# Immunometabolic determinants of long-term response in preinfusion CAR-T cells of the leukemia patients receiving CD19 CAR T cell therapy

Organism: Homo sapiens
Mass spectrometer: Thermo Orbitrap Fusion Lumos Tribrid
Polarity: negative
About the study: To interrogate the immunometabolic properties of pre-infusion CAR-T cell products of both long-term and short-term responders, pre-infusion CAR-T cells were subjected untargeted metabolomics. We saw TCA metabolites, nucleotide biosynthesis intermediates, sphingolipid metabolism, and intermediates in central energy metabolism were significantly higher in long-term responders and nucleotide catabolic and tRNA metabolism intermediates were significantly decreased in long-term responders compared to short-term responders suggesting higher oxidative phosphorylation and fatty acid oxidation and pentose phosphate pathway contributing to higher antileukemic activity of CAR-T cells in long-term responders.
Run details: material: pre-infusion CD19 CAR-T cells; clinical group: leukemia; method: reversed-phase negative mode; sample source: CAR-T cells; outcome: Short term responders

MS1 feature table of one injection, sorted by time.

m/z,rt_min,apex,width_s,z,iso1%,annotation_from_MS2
225.8974,1.57,8.1e5,8,-,-,
209.8335,1.57,4.7e5,4,-,-,
112.9856,1.58,1.8e7,4,-,-,
346.0561,1.60,2.3e7,3,1,11,
445.9811,1.60,1.3e6,3,1,17,
414.0437,1.60,1.0e6,3,1,12,C11H14N5NaO9P-
444.9733,1.60,8.6e5,3,-,-,
693.1199,1.60,8.4e5,3,1,25,C20H27N10O14P2-
202.0895,1.60,8.5e5,3,-,-,
202.0931,1.60,5.5e5,3,-,-,
202.0611,1.60,3.7e5,7,-,-,
404.0149,1.61,5.3e5,4,-,-,
202.0643,1.62,7.8e5,5,-,-,
362.0512,1.63,2.7e6,4,1,10,
213.8893,1.64,6.7e5,8,-,-,
233.9470,1.64,4.4e5,9,-,-,
215.8863,1.64,4.4e5,8,-,-,
157.0121,1.64,3.8e5,9,-,-,
231.9678,1.65,4.5e5,3,1,5,
157.8633,1.65,4.4e5,19,-,-,
125.8733,1.65,4.4e5,10,-,-,
116.9287,1.70,4.8e6,3,-,-,
202.0900,1.75,4.8e5,3,-,-,
205.8390,1.82,1.2e6,13,1,2,
362.0510,1.82,8.2e5,6,-,-,
125.8733,1.82,4.1e5,5,-,-,
225.8974,1.86,7.0e5,16,-,-,
209.8335,1.86,3.6e5,13,-,-,
235.9262,1.89,2.4e6,17,1,4,
207.9307,1.89,1.0e6,16,-,-,
215.8685,1.89,9.3e5,14,-,-,
145.9310,1.89,6.5e5,18,1,2,
217.8655,1.89,5.8e5,14,1,3,
306.0767,1.89,4.6e5,9,1,10,
202.0899,1.94,4.5e5,6,-,-,
134.8951,1.99,4.4e5,2,-,-,
195.0456,2.00,4.2e7,7,1,7,
293.9625,2.00,4.9e6,9,-,-,
444.0093,2.00,3.8e6,4,1,17,
194.0397,2.00,1.2e6,7,-,-,
413.0799,2.00,1.2e6,4,1,13,
114.0279,2.00,1.2e6,7,1,6,
188.9806,2.00,1.1e6,7,-,-,
113.0217,2.00,1.0e6,7,1,5,
465.9913,2.00,8.6e5,7,1,20,
283.9337,2.00,7.5e5,9,1,5,
202.0899,2.00,7.4e5,3,-,-,
203.9656,2.00,6.3e5,9,1,5,
496.9211,2.00,5.1e5,7,1,26,
135.0316,2.00,4.8e5,5,1,7,C5H3N4O-
294.9702,2.00,4.8e5,7,-,-,
249.9725,2.00,4.2e5,9,1,7,
202.0581,2.00,4.2e5,8,-,-,
247.9569,2.00,3.8e5,7,-,-,
202.0931,2.01,4.5e5,10,-,-,
191.0205,2.03,1.4e6,8,1,7,Citric acid; C6H8O7 [M-H]-
202.0612,2.03,4.0e5,8,-,-,
112.9859,2.04,4.2e5,9,-,-,C2F3O2-
202.0644,2.12,4.6e5,7,-,-,
195.8117,2.17,6.2e5,30,-,-,
197.8090,2.20,7.9e5,30,-,-,
190.9288,2.20,4.6e5,34,-,-,
205.8390,2.24,7.4e5,30,-,-,
207.8363,2.24,7.3e5,30,-,-,
215.8685,2.24,6.7e5,30,-,-,
145.9310,2.24,6.0e5,33,-,-,
235.9262,2.31,2.1e6,33,-,-,
225.8974,2.31,5.6e5,30,-,-,
217.8656,2.31,4.1e5,30,-,-,
137.0357,2.35,5.6e5,6,1,6,C6H5N2O2-
128.0354,2.38,2.0e6,7,1,6,C5H6NO3-
207.9307,2.55,8.4e5,33,-,-,
112.9857,2.64,3.6e5,4,-,-,
296.0075,2.69,2.3e6,6,-,-,
245.9093,2.69,6.6e5,8,1,4,
121.0443,2.69,3.0e7,6,1,0,
265.0780,2.69,1.6e6,6,1,9,
122.0474,2.69,1.5e6,5,1,1,
220.9694,2.69,6.9e5,8,1,7,
297.0148,2.69,5.2e5,5,1,7,
281.8860,2.70,8.0e5,7,1,5,
120.0384,2.73,5.0e5,5,-,-,
116.9287,2.74,2.3e6,2,-,-,
265.9669,2.74,7.8e5,9,1,7,
235.9262,2.86,2.4e6,81,1,5,
207.9307,2.86,9.8e5,79,1,2,
205.8390,2.86,5.7e5,24,1,3,
217.8655,2.86,4.1e5,25,-,-,
116.9286,2.88,3.8e6,61,-,-,
145.9310,2.88,6.7e5,81,1,2,
215.8685,2.88,6.6e5,25,-,-,
117.9288,2.88,4.5e5,65,-,-,
225.8974,2.92,5.8e5,79,-,-,
352.8539,2.92,3.6e5,65,-,-,
146.9388,2.96,3.7e5,82,-,-,
330.9999,3.21,1.2e6,8,1,11,
186.0774,3.22,1.6e7,7,1,9,C8H12NO4-
254.0648,3.22,6.4e5,8,1,10,C9H13NNaO6-
286.0023,3.22,4.9e5,7,1,9,
426.0736,3.22,4.2e5,6,1,27,
310.9424,3.22,4.1e5,6,1,8,
190.9287,3.44,5.5e5,82,-,-,
611.1449,3.51,8.4e5,9,1,23,
267.0737,3.90,2.3e6,3,1,11,
378.0980,3.92,5.2e5,3,1,15,
112.9858,3.96,5.3e5,83,-,-,C2F3O2-
550.1519,4.15,1.7e6,3,1,30,
716.2345,4.15,1.7e6,3,1,38,
165.0753,4.15,1.7e6,4,1,9,
596.1574,4.15,1.6e6,3,1,28,
430.0748,4.15,1.3e6,4,-,-,
431.0818,4.15,1.1e6,4,1,19,
386.0850,4.15,7.8e5,3,1,17,
112.9858,4.15,5.7e5,20,-,-,
311.0057,4.15,5.7e5,5,1,12,
476.0805,4.15,5.7e5,4,1,19,
123.9466,4.15,4.2e5,4,-,-,
145.0509,4.15,3.7e5,12,1,7,
202.0900,4.18,3.8e5,24,-,-,
235.9263,4.25,1.2e6,10,1,4,
207.9308,4.25,4.2e5,10,-,-,
197.8092,4.28,4.2e5,11,-,-,
173.0528,4.48,1.1e6,5,-,-,
311.9125,4.48,4.5e5,5,-,-,
313.9095,4.48,4.1e5,5,-,-,
250.9958,4.48,4.0e5,5,1,7,
275.9356,4.48,4.0e5,5,-,-,
151.0706,4.49,5.8e7,3,1,0,
106.0776,4.49,1.9e6,3,-,-,
356.0604,4.49,9.1e5,3,-,-,
206.1009,4.58,4.3e5,4,1,11,
151.0710,4.72,5.9e5,25,-,-,
197.8091,4.80,4.8e5,34,-,-,
195.8119,4.80,3.8e5,26,-,-,
116.9287,5.02,9.9e5,6,-,-,
207.9307,5.05,3.9e5,43,-,-,
235.9263,5.06,1.3e6,48,1,5,
116.9287,5.15,1.0e6,4,-,-,
134.0474,5.16,1.3e6,88,-,-,Adenine; C5H5N5 [M-H]-
151.0710,5.16,4.8e5,79,-,-,
116.9287,5.21,9.5e5,22,-,-,
213.9639,5.38,5.0e5,3,1,8,C7H4NO3S2-
173.0822,5.42,1.1e6,3,1,8,Suberic acid; C8H14O4 [M-H]-
174.9564,5.49,3.8e5,58,-,-,
116.9287,5.57,9.8e5,17,-,-,
207.0849,5.59,4.2e6,3,1,11,
202.0901,5.65,3.8e5,6,-,-,
245.0933,5.68,8.5e5,3,1,14,N-Acetyltryptophan; C13H14N2O3 [M-H]-
207.0115,5.69,9.4e5,3,1,9,
171.0666,5.69,5.3e5,5,1,9,C8H11O4-
202.0643,5.71,4.3e5,36,-,-,
187.0979,5.89,2.0e6,2,1,9,C9H15O4-
182.9889,5.89,1.1e6,22,-,-,C3HF6O2-
116.9287,5.89,6.3e5,12,-,-,
202.0901,5.89,4.1e5,3,-,-,
221.0821,6.01,6.5e5,3,1,12,C12H13O4-
202.0894,6.29,3.6e5,4,-,-,
112.9858,6.31,9.7e5,81,-,-,C2F3O2-
138.0199,6.31,9.0e5,7,1,6,
116.9287,6.31,8.2e5,9,-,-,
201.1153,6.31,6.8e5,4,-,-,C10H17O4-
202.0644,6.37,5.1e5,10,-,-,
202.0931,6.41,5.2e5,6,-,-,
202.0579,6.41,3.9e5,4,-,-,
112.9858,6.48,8.8e5,10,-,-,C2F3O2-
116.9287,6.48,7.8e5,6,-,-,
235.9263,6.48,7.0e5,15,-,-,
202.0932,6.48,4.5e5,5,-,-,
192.9900,6.48,4.4e5,21,1,7,
174.9564,6.48,3.9e5,15,-,-,
112.9858,6.53,6.5e5,3,-,-,
116.9287,6.53,5.1e5,2,-,-,
202.0931,6.56,3.8e5,3,-,-,
112.9858,6.57,9.0e5,4,-,-,
202.0900,6.64,4.8e5,3,-,-,
116.9288,6.66,7.3e5,14,-,-,
134.0475,6.67,1.1e6,17,-,-,Adenine; C5H5N5 [M-H]-
291.0077,6.69,4.3e5,17,-,-,
112.9858,6.73,8.1e5,10,1,2,
215.1290,6.73,7.5e5,4,1,11,C11H19O4-
228.9909,6.73,5.0e5,9,1,6,
202.0899,6.75,4.8e5,2,-,-,
202.0644,6.76,7.0e5,10,-,-,
112.9858,6.82,7.0e5,2,-,-,
247.0011,6.83,4.2e5,5,-,-,
134.0475,6.87,7.3e5,6,-,-,C5H5N5 [M-H]-
242.1764,6.87,6.6e5,3,1,15,C13H24NO3-
112.9858,6.87,5.6e5,10,-,-,
202.0891,7.04,4.2e5,3,-,-,
279.0076,7.04,3.8e5,6,1,6,
202.0931,7.06,4.2e5,3,-,-,
112.9858,7.15,4.4e5,9,-,-,
202.0900,7.19,7.5e5,3,-,-,
297.1533,7.19,3.7e5,20,-,-,C16H25O3S-
264.9917,7.21,8.0e5,5,1,5,
296.9981,7.24,6.2e5,5,1,7,
134.0475,7.28,1.0e6,21,-,-,Adenine; C5H5N5 [M-H]-
202.0898,7.31,9.1e5,6,-,-,
202.0643,7.32,1.1e6,2,-,-,
202.0931,7.32,6.5e5,3,-,-,
112.9858,7.32,6.2e5,14,-,-,
202.0995,7.32,4.5e5,2,-,-,
308.9984,7.32,3.9e5,28,1,7,
112.9857,7.44,5.7e5,3,-,-,
243.1604,7.45,3.9e5,3,1,12,C13H23O4-
202.0644,7.46,1.4e6,6,-,-,
134.0474,7.46,9.8e5,10,-,-,C5H5N5 [M-H]-
193.0876,7.46,8.1e5,3,1,14,
240.9909,7.46,6.9e5,4,-,-,
202.0931,7.49,7.2e5,5,-,-,
256.9858,7.50,9.3e5,3,-,-,
387.2871,7.53,3.8e5,4,1,22,
253.0469,7.54,6.6e5,3,1,9,
356.9992,7.57,3.7e5,78,1,12,
320.9984,7.58,3.6e5,34,-,-,
314.9890,7.65,4.8e5,4,-,-,
202.0993,7.66,4.0e5,2,-,-,
202.4733,7.66,3.6e5,3,-,-,
202.0577,7.68,8.2e5,3,-,-,
151.0711,7.68,3.8e5,107,-,-,
202.1026,7.68,3.6e5,5,-,-,
274.9765,7.69,8.4e5,3,-,-,
202.0900,7.70,2.1e6,6,-,-,
202.0644,7.70,2.0e6,4,-,-,
202.0612,7.70,6.1e5,6,-,-,
202.0581,7.70,4.9e5,2,-,-,
202.0446,7.70,3.7e5,2,-,-,
374.9900,7.76,3.9e5,40,-,-,
293.1764,7.77,3.7e5,3,-,-,
202.0580,7.85,4.9e5,3,-,-,
374.2457,7.86,1.2e6,3,1,23,
420.2515,7.86,4.4e5,2,-,-,
305.0036,7.86,4.3e5,39,-,-,
325.0100,7.86,4.1e5,17,-,-,
247.0004,7.86,3.9e5,38,-,-,C8H2F7O-
264.9910,7.87,5.6e5,11,-,-,
373.0111,7.88,5.6e5,49,-,-,
341.0046,7.88,4.3e5,66,-,-,
387.0269,7.88,3.8e5,45,1,16,
256.0217,7.89,4.9e5,7,-,-,
296.9974,7.89,4.1e5,28,-,-,
284.9974,7.89,3.7e5,43,-,-,
337.0103,7.89,3.6e5,36,-,-,
298.9436,7.90,6.7e6,5,1,5,
338.9891,7.93,3.6e5,24,-,-,
322.9945,7.94,4.4e5,28,-,-,
405.0175,7.95,5.2e5,46,-,-,
343.0010,7.96,3.8e5,23,-,-,
417.0177,7.96,3.6e5,50,-,-,
202.0899,7.99,2.1e6,14,-,-,
397.0113,8.00,3.7e5,46,-,-,
239.1293,8.02,1.4e6,3,1,14,C13H19O4-
195.1400,8.02,1.0e6,3,1,12,
355.0010,8.02,5.0e5,30,-,-,
202.0550,8.03,5.3e5,6,-,-,
419.0334,8.04,3.8e5,36,-,-,
401.0056,8.04,3.6e5,62,-,-,
202.0496,8.05,3.8e5,6,-,-,
433.0121,8.05,3.8e5,59,-,-,
431.1849,8.06,7.4e5,3,1,27,
358.9954,8.07,4.1e5,48,-,-,
202.0644,8.08,1.8e6,6,-,-,
202.0505,8.10,3.6e5,9,-,-,
194.0830,8.15,7.0e5,3,-,-,C10H12NO3-
391.0020,8.15,5.3e5,42,-,-,
202.4729,8.15,4.2e5,8,-,-,
435.0082,8.15,3.7e5,50,-,-,
455.0148,8.22,4.5e5,64,-,-,
451.0028,8.22,3.6e5,50,-,-,
202.4752,8.24,5.7e5,13,-,-,
465.0184,8.24,3.7e5,69,-,-,
437.0238,8.24,4.7e5,52,-,-,
655.1499,8.24,4.2e5,3,-,-,
423.0083,8.28,4.8e5,55,-,-,
202.0995,8.29,6.5e5,14,-,-,
201.6860,8.29,5.8e5,10,-,-,
379.0014,8.29,3.6e5,58,-,-,
202.0537,8.31,8.0e5,4,-,-,
202.1087,8.31,4.1e5,26,-,-,
469.0303,8.32,3.8e5,55,-,-,
190.9290,8.33,5.4e5,14,-,-,
202.1023,8.36,6.5e5,11,-,-,
202.0573,8.42,1.0e6,11,-,-,
473.0052,8.44,3.9e5,41,-,-,
202.0900,8.47,3.2e6,27,-,-,
202.0878,8.47,2.0e6,7,-,-,
202.0931,8.47,1.9e6,61,-,-,
202.0963,8.47,1.1e6,34,-,-,
201.6855,8.47,7.5e5,14,-,-,
202.0612,8.49,1.3e6,5,-,-,
112.9858,8.50,1.4e6,55,-,-,
291.1609,8.50,4.2e5,3,-,-,C17H23O4-
202.0576,8.51,9.2e5,8,-,-,
112.9858,8.56,1.5e6,6,-,-,
178.2919,8.56,4.1e5,3,-,-,
487.0210,8.59,4.0e5,79,-,-,
500.2796,8.61,4.5e5,3,-,-,
202.4732,8.62,5.5e5,7,-,-,
202.0900,8.67,2.9e6,28,-,-,
202.0463,8.67,3.7e5,5,-,-,
202.1057,8.68,4.0e5,12,-,-,
239.0677,8.69,1.8e7,3,1,11,C10H11N2O5-
112.9858,8.69,1.4e6,6,-,-,
202.0581,8.74,1.3e6,3,-,-,
201.6822,8.74,5.8e5,2,-,-,
202.0551,8.76,6.4e5,3,-,-,
311.1693,8.77,1.1e6,53,-,-,C17H27O3S-
201.6854,8.80,6.2e5,5,-,-,
233.1550,8.81,5.0e5,3,1,20,
202.0644,8.83,2.1e6,10,-,-,
112.9858,8.88,1.8e6,7,-,-,
201.6833,8.92,6.3e5,3,-,-,
802.5627,8.98,3.1e6,58,1,50,C42H80NO8P [M+HCOO]-
826.5626,8.98,4.9e5,7,-,-,
830.5933,8.98,4.9e5,9,1,40,PC 36:2; C44H84NO8P [M+HCOO]-
828.5773,8.98,4.7e5,10,1,45,
112.9858,9.00,1.7e6,5,-,-,
202.0613,9.01,1.1e6,13,-,-,
202.0518,9.04,4.3e5,5,-,-,
132.9237,9.07,4.0e5,26,-,-,
202.0644,9.14,2.0e6,34,-,-,
201.6852,9.14,5.0e5,9,-,-,
202.0577,9.15,5.6e5,4,-,-,
250.1452,9.21,2.2e6,3,1,14,
115.9209,9.25,9.8e5,36,-,-,
112.9858,9.26,1.9e6,18,-,-,
202.0993,9.30,5.3e5,2,-,-,
202.0579,9.34,9.7e5,4,-,-,
202.4752,9.34,4.6e5,5,-,-,
202.0931,9.35,1.1e6,5,-,-,
202.0963,9.35,8.7e5,2,-,-,
115.9209,9.39,1.1e6,5,-,-,
132.9237,9.39,5.2e5,17,-,-,
202.0468,9.41,3.7e5,7,-,-,
202.0994,9.42,5.2e5,3,-,-,
201.6825,9.43,3.7e5,6,-,-,
202.0581,9.45,9.4e5,4,-,-,
231.9320,9.53,4.5e5,3,-,-,
115.9209,9.56,1.6e6,9,-,-,
202.4749,9.58,4.1e5,3,-,-,
116.9287,9.59,4.9e6,83,-,-,
202.0579,9.64,8.2e5,10,-,-,
144.9237,9.65,1.8e6,26,-,-,
132.9237,9.68,8.9e5,18,-,-,
100.9338,9.72,1.4e6,25,-,-,
116.9287,9.76,5.2e6,10,-,-,
202.0581,9.76,5.6e5,5,-,-,
182.9890,9.83,5.1e6,126,-,-,C3HF6O2-
311.1692,9.96,5.9e5,18,1,20,
144.9237,9.98,2.1e6,20,-,-,
144.9237,10.04,2.2e6,7,-,-,
228.9943,10.05,1.0e6,117,-,-,C4H3F6O4-
132.9237,10.11,1.2e6,3,-,-,
202.0612,10.16,8.5e5,8,-,-,
202.0554,10.16,4.5e5,6,-,-,
202.0993,10.16,3.9e5,7,-,-,
116.9287,10.23,5.6e6,25,-,-,
134.8949,10.23,1.3e6,5,-,-,
117.9289,10.23,6.8e5,140,-,-,
136.8920,10.23,4.6e5,5,-,-,
144.9237,10.23,2.9e6,9,-,-,
115.9209,10.23,2.8e6,48,-,-,
100.9338,10.23,2.2e6,36,-,-,
132.9237,10.23,1.5e6,14,-,-,
202.0931,10.28,1.5e6,3,-,-,
202.0963,10.28,1.2e6,3,-,-,
202.0576,10.28,1.0e6,3,-,-,
202.4751,10.28,7.2e5,2,3,30,
201.6861,10.28,6.5e5,2,-,-,
202.1019,10.28,6.1e5,3,-,-,
202.0996,10.28,5.7e5,3,-,-,
802.5626,10.28,5.4e5,8,-,-,
116.9287,10.38,4.1e6,3,-,-,
144.9237,10.38,2.4e6,3,-,-,
115.9209,10.38,2.3e6,3,-,-,
202.0962,10.38,4.1e5,3,-,-,
144.9237,10.42,2.3e6,3,-,-,
116.9287,10.43,4.0e6,6,-,-,
115.9209,10.43,2.1e6,6,-,-,
100.9338,10.46,1.9e6,9,-,-,
132.9237,10.48,1.2e6,3,-,-,
115.9209,10.53,2.5e6,12,-,-,
202.0580,10.53,9.1e5,5,-,-,
201.6863,10.53,4.2e5,4,-,-,
116.9287,10.54,4.2e6,3,-,-,
202.0900,10.55,1.7e6,6,-,-,
202.0549,10.56,6.0e5,5,-,-,
202.4749,10.57,4.0e5,6,-,-,
202.0643,10.58,2.5e6,6,-,-,
202.0612,10.58,1.1e6,3,-,-,
202.0995,10.58,3.8e5,7,-,-,
132.9237,10.61,1.2e6,3,-,-,
116.9287,10.62,4.0e6,9,-,-,
144.9237,10.63,2.5e6,12,-,-,
202.0576,10.63,5.6e5,5,-,-,
132.9237,10.69,1.3e6,6,-,-,
202.0569,10.74,5.2e5,7,-,-,
144.9237,10.75,2.3e6,5,-,-,
202.4739,10.78,4.1e5,2,-,-,
132.9237,10.84,1.2e6,16,-,-,
